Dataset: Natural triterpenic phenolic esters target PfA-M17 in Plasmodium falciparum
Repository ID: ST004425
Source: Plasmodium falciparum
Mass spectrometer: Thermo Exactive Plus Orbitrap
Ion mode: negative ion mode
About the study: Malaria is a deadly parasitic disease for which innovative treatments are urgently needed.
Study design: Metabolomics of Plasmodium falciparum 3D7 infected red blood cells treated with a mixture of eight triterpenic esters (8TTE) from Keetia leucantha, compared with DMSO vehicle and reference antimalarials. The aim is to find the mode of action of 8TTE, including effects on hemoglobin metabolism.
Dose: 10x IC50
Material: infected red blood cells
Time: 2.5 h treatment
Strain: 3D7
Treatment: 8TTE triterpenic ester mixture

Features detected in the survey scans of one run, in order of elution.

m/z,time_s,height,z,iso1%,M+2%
114.092,740,8.8e5,-,-,-
229.046,742,1.8e6,1,9,-
304.078,743,2.1e6,1,10,-
269.038,743,9.7e5,1,9,-
131.034,744,2.2e6,1,5,-
247.173,744,9.3e5,1,7,-
245.138,745,1.3e6,-,-,-
236.059,747,4.4e5,-,-,-
318.093,748,2.0e6,1,13,-
275.088,748,3.3e6,1,12,-
245.113,748,4.9e5,1,11,-
149.062,749,9.4e5,1,6,-
270.170,749,7.5e5,-,-,-
317.243,749,9.9e5,-,-,-
229.191,750,1.9e6,-,-,-
289.212,751,2.2e6,1,15,-
361.099,751,1.1e6,1,15,-
200.165,752,4.8e6,1,13,-
300.217,753,5.9e5,1,17,-
158.082,753,4.8e5,-,-,-
375.115,755,5.3e5,1,16,-
138.055,755,4.2e6,-,-,-
257.038,755,2.3e6,1,8,-
285.069,755,9.9e5,1,11,-
197.017,755,5.1e5,-,-,-
158.009,756,1.2e6,1,6,-
176.032,756,9.6e5,-,-,-
115.003,756,8.2e5,-,-,-
161.045,756,4.5e5,-,-,-
177.022,756,9.1e5,-,-,-
373.060,757,1.7e6,1,11,-
157.025,757,4.5e5,-,-,-
182.045,757,4.5e6,1,9,-
147.029,757,1.2e6,1,5,-
123.032,758,1.9e6,1,6,-
363.034,759,5.7e5,1,10,-
218.139,760,4.4e6,-,-,-
200.165,760,4.0e6,-,-,-
264.048,760,6.0e5,-,-,-
472.167,760,5.4e5,1,24,-
161.081,760,5.3e5,-,-,-
247.056,760,4.4e6,1,9,-
177.076,760,3.2e6,-,-,-
229.046,760,8.5e5,-,-,-
197.079,762,4.4e6,-,-,-
244.191,762,4.0e6,1,14,-
230.175,762,2.7e6,1,13,-
152.071,762,1.0e6,1,9,-
279.082,762,6.9e5,-,-,-
157.086,762,4.4e5,-,-,-
223.019,763,5.3e5,-,-,-
358.125,763,5.1e5,1,18,-
296.183,764,1.1e6,-,-,-
193.096,764,5.6e5,-,-,-
133.014,764,4.1e6,-,-,-
227.176,764,6.0e5,-,-,-
273.095,764,5.8e5,-,-,-
316.212,764,5.2e5,1,18,-
282.206,766,5.1e5,-,-,-
136.016,766,4.2e5,-,-,-
141.055,766,1.8e6,1,9,-
243.048,768,1.4e6,1,10,-
275.021,769,3.3e6,1,9,2
215.017,769,2.9e6,1,8,2
159.010,769,4.4e5,-,-,-
236.998,769,4.3e5,-,-,-
289.017,770,1.9e6,1,11,-
245.113,770,9.6e5,1,14,-
274.024,770,8.8e5,1,10,33
267.035,770,5.1e5,-,-,-
229.032,773,1.0e6,-,-,-
169.011,773,1.0e6,-,-,-
289.036,773,6.7e5,-,-,-
257.063,773,5.3e5,-,-,-
341.243,775,4.5e5,-,-,-
145.050,775,1.4e6,1,7,-
259.129,776,1.0e6,1,14,-
158.118,778,1.7e6,-,-,-
302.098,778,1.3e6,1,10,-
279.082,778,4.2e5,-,-,-
217.107,778,1.6e6,-,-,-
185.081,779,4.4e5,-,-,-
236.022,780,1.3e6,1,9,5
216.050,780,8.6e5,1,11,-
115.040,780,8.1e5,-,-,-
268.191,780,6.4e5,1,19,-
390.285,780,4.3e5,-,-,-
290.160,780,8.5e5,-,-,-
131.071,781,6.5e5,-,-,-
244.154,782,3.3e6,-,-,-
202.108,782,2.4e6,1,9,-
262.129,782,1.2e6,-,-,-
147.066,782,1.0e6,-,-,-
280.131,782,9.4e5,1,15,33
156.102,782,8.8e5,-,-,-
238.084,782,7.7e5,1,9,33
259.210,782,7.1e5,-,-,-
334.088,782,6.8e5,1,19,-
210.149,782,6.4e5,1,14,-
390.133,782,6.0e5,1,16,-
310.199,782,5.4e5,1,17,-
404.300,782,4.6e5,-,-,-
258.206,783,4.3e6,-,-,-
256.191,783,1.5e6,-,-,-
362.119,783,9.1e5,1,12,-
387.322,783,4.4e5,1,19,-
145.086,784,3.1e6,1,9,-
117.055,784,1.9e6,1,6,-
157.050,784,1.2e6,-,-,-
348.104,784,4.8e5,-,-,-
306.065,788,3.4e6,2,22,-
386.094,788,4.7e5,-,-,-
917.217,789,1.9e6,2,76,-
231.061,790,4.7e6,1,9,1
188.056,790,4.1e6,1,7,-
245.077,790,2.5e6,1,10,-
378.096,791,5.5e5,-,-,-
243.061,792,2.4e6,1,11,-
633.124,792,9.5e5,1,22,-
288.217,793,4.4e6,-,-,-
554.121,793,7.0e5,1,21,10
219.086,793,5.6e5,-,-,-
230.175,793,1.9e6,-,-,-
141.055,794,4.3e5,-,-,-
159.066,794,3.8e6,1,8,-
172.097,794,1.9e6,-,-,-
387.322,794,5.6e5,1,23,-
289.217,794,5.3e5,1,16,76
404.300,794,5.2e5,1,20,-
417.198,794,4.4e5,1,15,-
310.199,794,4.2e5,1,20,-
290.213,795,2.4e6,1,17,-
276.198,795,9.9e5,-,-,-
161.045,795,6.7e5,-,-,-
158.082,795,6.4e5,-,-,-
360.047,795,4.4e5,-,-,-
219.086,795,6.7e5,-,-,-
112.985,797,7.5e5,-,-,-
240.160,797,9.4e5,1,13,-
166.996,798,1.1e6,1,5,-
154.087,798,7.9e5,-,-,-
232.045,798,2.4e6,1,10,-
376.135,798,2.0e6,1,17,-
376.042,798,4.2e5,-,-,-
218.066,799,1.5e6,1,10,-
230.175,800,2.7e6,-,-,-
174.956,801,3.6e6,-,-,-
131.071,801,1.2e6,1,7,-
332.207,801,8.8e5,-,-,-
129.019,801,3.7e6,1,5,-
244.154,801,3.7e6,1,13,-
245.077,801,2.3e6,1,9,-
261.133,801,2.2e6,-,-,-
304.175,801,1.8e6,-,-,-
156.102,801,1.2e6,-,-,-
143.034,801,7.9e5,-,-,-
408.107,801,5.3e5,1,16,-
401.337,801,5.2e5,1,22,-
143.071,802,3.8e6,1,8,-
244.191,802,1.9e6,-,-,-
187.097,802,1.2e6,1,10,-
280.131,802,1.1e6,1,14,37
189.076,802,5.0e5,-,-,-
219.086,802,7.3e5,-,-,-
174.956,803,4.1e6,-,-,-
218.139,803,3.3e6,-,-,-
316.150,803,9.7e5,1,14,-
364.081,804,7.8e5,1,11,-
242.212,804,3.4e6,1,15,-
197.079,804,2.1e6,1,9,-
246.061,804,1.5e6,1,9,-
304.229,805,5.0e5,-,-,-
190.054,806,3.0e6,1,5,4
145.050,806,1.8e6,1,8,-
230.066,806,1.0e6,1,11,-
230.175,807,4.3e6,-,-,-
228.051,807,6.2e5,-,-,-
273.095,807,4.8e5,-,-,-
336.050,808,4.3e5,-,-,-
226.144,808,1.1e6,-,-,-
473.133,808,6.4e5,1,21,-
275.088,809,1.9e6,1,12,-
250.121,809,4.4e5,-,-,-
443.123,809,5.4e5,1,16,-
260.149,811,1.3e6,-,-,-
274.165,812,2.6e6,-,-,-
302.196,812,7.9e5,-,-,-
265.082,812,1.5e6,1,14,-
158.118,812,1.3e6,-,-,-
129.055,812,7.5e5,-,-,-
272.222,812,5.9e5,-,-,-
268.131,813,1.0e6,1,14,33
288.181,813,8.6e5,-,-,-
141.055,813,7.7e5,1,10,-
147.029,813,6.6e5,-,-,-
243.123,813,4.8e5,1,18,-
218.139,813,3.5e6,-,-,-
382.099,813,1.9e6,1,16,-
209.058,813,5.4e5,-,-,-
320.207,813,4.7e5,-,-,-
